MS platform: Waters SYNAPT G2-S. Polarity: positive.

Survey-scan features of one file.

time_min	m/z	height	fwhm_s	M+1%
4.15	261.112	1.7e3	5	-
4.15	281.173	8.8e2	6	-
4.17	196.145	2.2e3	5	-
4.17	231.077	1.8e3	5	-
4.17	411.197	1.4e3	4	-
4.17	177.164	1.3e3	4	-
4.17	322.125	8.4e2	4	-
4.17	195.101	5.3e2	6	-
4.17	244.102	5.0e2	7	-
4.17	203.142	3.8e2	17	-
4.19	325.151	4.7e3	5	12
4.19	229.123	2.4e3	4	-
4.19	240.160	2.2e3	5	-
4.19	308.147	2.0e3	5	-
4.19	280.152	9.3e2	4	-
4.20	233.079	1.1e3	6	-
4.20	147.116	7.9e2	5	-
4.20	411.163	7.0e2	10	-
4.20	222.149	5.7e2	3	-
4.22	268.154	1.5e3	6	-
4.22	220.170	8.9e2	4	-
4.22	151.112	8.6e2	5	-
4.22	164.107	7.3e2	5	-
4.22	164.038	4.9e2	6	-
4.22	250.145	4.8e2	7	-
4.22	122.028	4.1e2	11	-
4.24	385.182	1.5e3	8	18
4.24	175.147	7.6e2	10	-
4.24	144.992	6.7e2	20	-
4.24	403.139	4.3e2	14	-
4.26	251.162	4.9e3	5	-
4.27	198.113	3.9e2	4	-
4.29	133.101	1.2e3	7	-
4.29	240.102	9.3e2	5	-
4.29	421.040	6.7e2	6	-
4.31	173.133	2.3e3	6	14
4.31	793.442	2.2e3	6	84
4.31	309.161	1.7e3	5	20
4.31	485.190	1.6e3	5	-
4.31	423.134	9.9e2	7	-
4.31	223.095	7.8e2	10	-
4.34	323.058	7.7e3	17	15
4.34	407.167	6.3e3	6	19
4.34	191.143	5.5e3	6	13
4.34	372.238	3.8e3	9	24
4.34	339.053	2.4e3	15	-
4.34	301.071	1.8e3	5	-
4.34	209.153	1.7e3	6	-
4.34	367.175	1.7e3	5	-
4.34	423.139	1.4e3	6	-
4.34	360.147	9.4e2	9	-
4.34	295.152	8.6e2	13	-
4.34	109.065	7.8e2	7	-
4.34	472.214	7.6e2	6	-
4.34	231.137	7.4e2	7	-
4.34	135.080	6.7e2	10	-
4.34	313.067	5.3e2	9	-
4.34	362.009	5.2e2	26	-
4.34	745.180	5.0e2	5	-
4.34	371.203	4.5e2	12	-
4.34	375.970	3.9e2	13	-
4.35	237.146	3.6e3	6	22
4.35	308.147	2.7e3	5	-
4.35	476.192	1.0e3	3	-
4.35	293.136	1.0e3	6	-
4.35	137.132	1.0e3	3	-
4.35	421.037	1.0e3	30	31
4.35	415.192	7.0e2	6	-
4.35	130.050	6.7e2	8	-
4.35	181.123	5.9e2	8	-
4.35	249.109	5.0e2	15	-
4.35	175.112	4.8e2	5	-
4.37	123.044	2.7e3	25	13
4.37	207.100	2.2e3	6	-
4.37	167.107	1.5e3	6	-
4.37	334.205	6.6e2	4	-
4.37	393.021	6.5e2	27	-
4.37	436.001	4.7e2	6	-
4.37	145.101	4.4e2	12	-
4.37	236.167	4.0e2	34	-
4.39	394.221	1.3e3	5	-
4.39	133.065	1.1e3	24	-
4.39	250.146	6.5e2	8	-
4.39	264.122	6.2e2	10	-
4.39	800.180	5.7e2	5	-
4.39	263.106	4.6e2	4	-
4.39	213.022	4.2e2	26	-
4.39	121.019	3.9e2	43	-
4.39	171.149	3.8e2	41	-
4.40	299.128	1.8e3	5	-
4.40	268.154	1.6e3	6	-
4.40	281.117	1.2e3	4	-
4.40	170.061	1.1e3	4	-
4.40	290.138	9.1e2	5	-
4.40	151.112	8.4e2	6	-
4.40	497.139	6.5e2	4	-
4.40	286.107	6.4e2	4	-
4.40	266.137	6.3e2	5	-
4.40	163.075	6.2e2	4	-
4.40	193.123	4.9e2	13	-
4.40	323.183	4.1e2	5	-
4.40	416.996	3.8e2	12	-
4.40	340.056	3.8e2	14	-
4.42	275.091	7.0e3	5	15
4.42	451.122	2.4e3	5	-
4.42	379.135	2.1e3	4	19
4.42	473.104	1.2e3	5	-
4.42	149.060	1.2e3	6	-
4.42	294.132	8.9e2	4	-
4.42	195.101	7.7e2	5	-
4.42	376.977	4.5e2	10	-
4.42	121.065	4.3e2	15	-
4.42	181.049	4.0e2	11	-
4.44	475.084	1.3e3	4	-
4.44	497.068	1.2e3	4	-
4.44	259.096	9.2e2	6	-
4.44	321.036	5.3e2	4	-
4.44	328.213	4.7e2	7	-
4.44	291.121	3.8e2	15	-
4.46	799.169	7.0e2	15	-
4.47	107.049	1.1e3	25	-
4.47	183.102	4.8e2	6	-
4.47	313.065	4.7e2	33	-
4.47	279.157	4.7e2	18	-
4.51	277.047	4.1e3	5	-
4.51	325.212	4.0e3	4	19
4.51	364.139	2.3e3	5	19
4.51	265.142	1.7e3	11	-
4.51	239.059	1.6e3	4	-
4.51	458.202	1.3e3	5	-
4.51	188.107	1.1e3	5	-
4.51	223.094	1.1e3	5	-
4.51	267.121	8.0e2	6	-
4.51	199.074	7.8e2	5	-
4.51	299.091	7.8e2	6	-
4.51	165.091	7.2e2	6	-
4.51	173.082	7.2e2	5	-
4.51	285.102	5.8e2	6	-
4.51	261.074	5.4e2	5	-
4.51	354.191	4.7e2	11	-
4.51	227.071	4.1e2	4	-
4.51	181.122	3.9e2	15	-
4.52	412.142	7.9e3	6	18
4.52	322.126	2.2e3	4	-
4.52	299.128	1.4e3	5	-
4.52	236.110	1.1e3	6	-
4.52	367.022	8.1e2	27	-
4.52	396.111	6.6e2	5	-
4.52	245.078	4.2e2	4	-
4.52	497.138	3.8e2	4	-
4.54	243.102	2.9e3	26	-
4.54	390.121	2.2e3	5	17
4.54	304.115	1.0e3	4	-
4.54	395.077	9.2e2	5	-
4.54	197.062	8.8e2	5	-
4.54	267.156	7.2e2	3	-
4.54	247.133	6.5e2	9	-
4.54	321.167	5.4e2	15	-
4.54	263.164	4.4e2	5	-
4.54	163.076	4.1e2	10	-
4.54	209.116	3.9e2	9	-
4.56	257.081	6.5e3	6	13
4.56	163.040	7.7e2	6	-
4.56	441.244	7.0e2	5	-
4.58	361.005	2.8e3	28	-
4.58	353.066	2.1e3	5	-
4.58	344.152	1.1e3	20	-
4.58	372.238	1.1e3	8	-
4.58	345.188	7.1e2	9	-
4.58	581.666	6.3e2	5	114
4.60	720.414	8.8e2	5	67
4.60	265.083	8.1e2	17	-
4.60	244.105	7.3e2	13	-
4.60	232.990	3.9e2	7	-
4.62	266.136	1.6e3	4	-
4.62	194.118	7.8e2	6	-
4.62	163.112	4.3e2	10	-
4.62	275.126	3.7e2	15	-
4.64	406.185	2.8e3	6	-
4.64	226.144	2.4e3	6	17
4.64	594.335	4.8e2	13	64
4.64	357.133	4.3e2	4	-
4.66	411.161	4.9e2	7	-
4.66	209.117	4.7e2	6	-
4.66	137.988	4.3e2	33	-
4.67	232.181	1.9e3	4	21
4.67	150.092	1.4e3	5	-
4.67	276.171	1.0e3	6	-
4.67	158.003	7.4e2	59	-
4.67	168.102	6.6e2	5	-
4.69	285.076	2.5e3	5	-
4.69	253.178	1.2e3	6	-
4.69	447.091	1.0e3	6	-
4.69	374.253	8.1e2	7	-
4.69	253.142	3.7e2	25	-
4.71	271.060	5.3e3	37	18
4.71	467.093	1.5e3	6	-
4.71	177.163	5.6e2	7	-
4.71	256.155	5.1e2	6	-
4.71	483.068	3.9e2	4	-
4.72	193.159	1.3e3	5	-
4.72	233.152	8.4e2	5	-
4.72	441.208	8.2e2	5	-
4.72	123.117	5.3e2	5	-
4.74	409.182	1.4e3	5	-
4.74	201.149	1.1e3	5	-
4.74	175.148	9.7e2	5	-
4.74	147.117	6.6e2	6	-
4.74	165.128	6.1e2	7	-
4.74	415.128	5.8e2	4	-
4.74	362.162	5.6e2	9	-
4.74	144.035	4.3e2	27	-
4.76	399.162	1.1e3	6	-
4.76	192.048	4.9e2	4	-
4.78	260.074	5.3e2	4	-
4.79	285.102	7.3e2	5	-
4.79	245.077	6.0e2	5	-
4.79	225.070	6.0e2	5	-
4.81	249.146	2.6e3	6	-
4.81	327.123	2.2e3	6	-
4.81	253.155	1.6e3	5	-
4.81	239.059	1.6e3	5	-
4.81	323.182	9.7e2	5	-
4.81	397.125	8.9e2	4	-
4.81	345.133	8.1e2	6	-
4.81	271.076	8.0e2	5	-
4.81	125.096	6.5e2	7	-
4.81	223.094	5.0e2	5	-
4.81	137.096	4.1e2	13	-
4.81	287.055	4.0e2	8	-
4.81	295.188	3.9e2	6	-
4.83	200.128	3.3e3	11	15
4.83	238.075	4.8e2	8	-
4.87	351.017	3.4e3	34	17
4.87	267.157	2.9e3	5	23
4.87	149.060	1.9e3	6	-
4.87	102.013	1.5e3	39	-
4.87	113.964	6.8e2	78	-
4.87	233.079	6.8e2	7	-
4.87	293.041	5.6e2	31	-
4.87	189.091	4.5e2	7	-
4.87	106.992	4.4e2	20	-
4.89	295.153	4.8e2	10	-
4.91	289.106	9.9e2	5	-
4.91	482.165	5.7e2	4	-
4.92	116.976	1.2e3	38	-
4.92	131.003	5.8e2	21	-
4.92	125.986	5.3e2	19	-
4.94	475.123	1.5e3	5	25
4.94	333.133	5.5e2	9	-
4.94	526.191	5.3e2	4	-
4.94	309.131	4.0e2	6	-
4.94	214.917	3.9e2	13	-
4.96	299.091	1.2e3	6	-
4.96	228.160	4.6e2	4	-
4.98	417.155	7.9e3	4	19
4.98	233.119	1.2e3	6	-
4.98	433.129	9.8e2	5	-
4.98	130.008	7.4e2	84	-
4.98	286.201	5.7e2	8	-
4.98	249.184	5.4e2	4	-
4.98	129.054	4.5e2	4	-
4.99	164.107	1.8e3	4	-
4.99	441.201	9.5e2	5	-
4.99	144.992	7.8e2	26	-
4.99	182.118	7.0e2	4	-
4.99	232.095	5.8e2	5	-
4.99	166.959	5.3e2	31	-
4.99	410.181	4.9e2	4	-
4.99	293.135	4.0e2	13	-
5.01	463.183	2.5e3	6	31
5.01	473.231	1.8e3	5	-
5.01	150.091	1.3e3	6	-
5.01	130.065	9.1e2	4	-
5.03	194.117	1.2e3	5	-
5.03	103.008	9.7e2	77	-
5.03	153.054	8.2e2	4	-
5.03	411.161	6.5e2	4	-
5.03	191.106	4.4e2	9	-
5.04	445.204	7.4e3	4	22
5.04	440.248	6.0e3	5	24
5.04	251.162	3.3e3	6	18
5.04	295.102	2.3e3	4	-
5.04	461.176	1.8e3	4	-
5.04	259.081	9.8e2	4	-
5.04	158.003	7.2e2	15	-
5.04	125.096	7.2e2	4	-
5.04	379.169	7.1e2	3	-
5.06	200.128	4.0e3	5	19
5.06	385.183	6.7e2	3	-
5.10	209.117	1.8e3	7	-
5.10	145.030	9.4e2	28	-
5.11	433.172	1.5e3	5	-
5.14	225.110	4.9e3	7	-
5.16	241.075	3.2e3	8	-
5.16	443.195	2.0e3	5	-
5.16	429.206	1.7e3	5	-
5.18	287.118	2.0e3	7	-
5.19	240.159	4.9e3	4	-
5.26	344.153	2.7e3	7	-
5.46	344.152	5.6e3	6	-
5.51	266.139	3.0e3	7	-
5.56	177.164	3.8e3	8	-
5.68	411.198	2.5e3	8	-
5.73	266.136	5.8e3	4	-
5.75	221.153	2.9e3	6	-
5.87	967.166	8.1e3	6	-
5.87	1148.760	7.5e3	4	-
5.87	1108.197	7.4e3	6	80
5.87	1081.187	7.4e3	4	-
5.87	984.120	6.5e3	6	-
5.87	1107.253	6.5e3	13	-
5.87	1176.458	6.3e3	9	-
5.87	1109.139	6.2e3	8	-
5.87	1172.333	5.4e3	6	-
5.88	1099.723	8.5e3	6	-
5.88	1099.964	8.5e3	6	-
5.88	1092.308	7.0e3	7	-
5.88	1107.489	6.9e3	7	-
5.88	1047.519	6.9e3	6	-
5.88	984.331	5.9e3	9	-
5.88	1176.517	5.9e3	9	-
5.88	1046.520	5.6e3	9	-
5.90	1038.791	8.6e3	8	178
5.90	970.535	8.3e3	6	-
5.90	1024.288	8.2e3	6	-
5.90	1111.136	7.7e3	8	-
5.90	1107.314	7.1e3	4	-
5.90	1084.419	6.4e3	8	-
5.90	1168.386	6.4e3	7	217
5.90	1093.900	6.1e3	4	-
5.90	1180.400	6.0e3	8	-
5.90	1107.195	5.7e3	8	-
5.90	1047.576	5.6e3	4	-
5.90	1180.519	4.7e3	9	-
5.92	1168.010	7.0e3	9	-
5.92	1180.460	6.8e3	7	-
5.92	970.641	6.5e3	8	-
5.92	1093.013	5.5e3	8	-
5.92	1098.568	4.9e3	8	-
5.92	1110.963	4.5e3	8	-
5.95	1038.514	7.6e3	7	-
5.95	1152.135	7.3e3	6	116
5.95	1084.063	6.1e3	6	-
5.95	970.745	6.0e3	7	-
5.95	1084.361	5.8e3	6	-
5.95	1023.897	4.6e3	5	136
5.96	1151.259	8.4e3	6	84
5.96	1024.731	8.3e3	7	-
5.96	1083.596	7.3e3	6	-
5.96	1178.584	5.0e3	8	-
6.07	1181.017	8.2e3	7	-
6.22	1170.640	7.6e3	4	-
6.22	1169.519	4.9e3	4	-
6.22	1100.487	3.6e3	7	-
6.23	985.546	3.2e3	6	-
6.23	1040.179	2.7e3	9	-
6.23	1050.742	2.6e3	9	-
6.25	936.411	1.7e3	12	-
6.25	1036.844	1.3e3	23	-
6.27	1040.290	4.0e3	14	180
6.28	202.122	8.5e3	3	-
6.28	1169.198	7.7e3	3	-
6.28	1100.655	6.1e3	10	-
6.28	1166.201	6.0e3	10	-
6.28	1097.836	4.6e3	8	-
6.28	936.467	1.8e3	11	-
6.30	1036.964	4.9e3	9	-
6.32	1169.127	8.3e3	5	-
6.32	1169.581	7.7e3	4	-
6.32	985.852	6.1e3	6	-
6.32	985.482	5.9e3	7	-
6.32	345.087	1.8e3	5	-
6.32	1098.075	1.5e3	8	-
6.34	1182.274	7.1e3	8	-
6.34	1101.131	6.6e3	4	-
6.34	1182.100	6.0e3	8	-
6.35	1170.708	6.9e3	8	-
6.35	1166.089	6.6e3	11	-
6.35	1169.212	4.2e3	9	-
6.35	1036.792	2.9e3	19	-
6.35	936.309	1.9e3	5	-
6.35	1039.453	1.6e3	9	-
6.37	1040.514	1.9e3	5	-
6.37	1039.510	1.8e3	27	-
6.39	1039.566	2.1e3	17	-
6.39	1039.789	1.0e3	11	-
6.40	1166.390	1.9e3	17	-
6.42	1169.385	1.3e3	6	-
6.42	982.222	1.3e3	12	-
6.44	1170.076	2.6e3	6	-
6.44	1166.524	1.4e3	7	-
6.44	1181.697	1.4e3	6	-
6.44	933.207	1.3e3	10	-
6.44	1166.579	1.3e3	11	-
6.46	1112.494	7.8e3	8	-
6.46	1097.659	6.6e3	8	-
6.46	1170.341	1.9e3	15	-
6.46	1181.649	1.6e3	22	-
6.48	1101.480	7.6e3	6	-
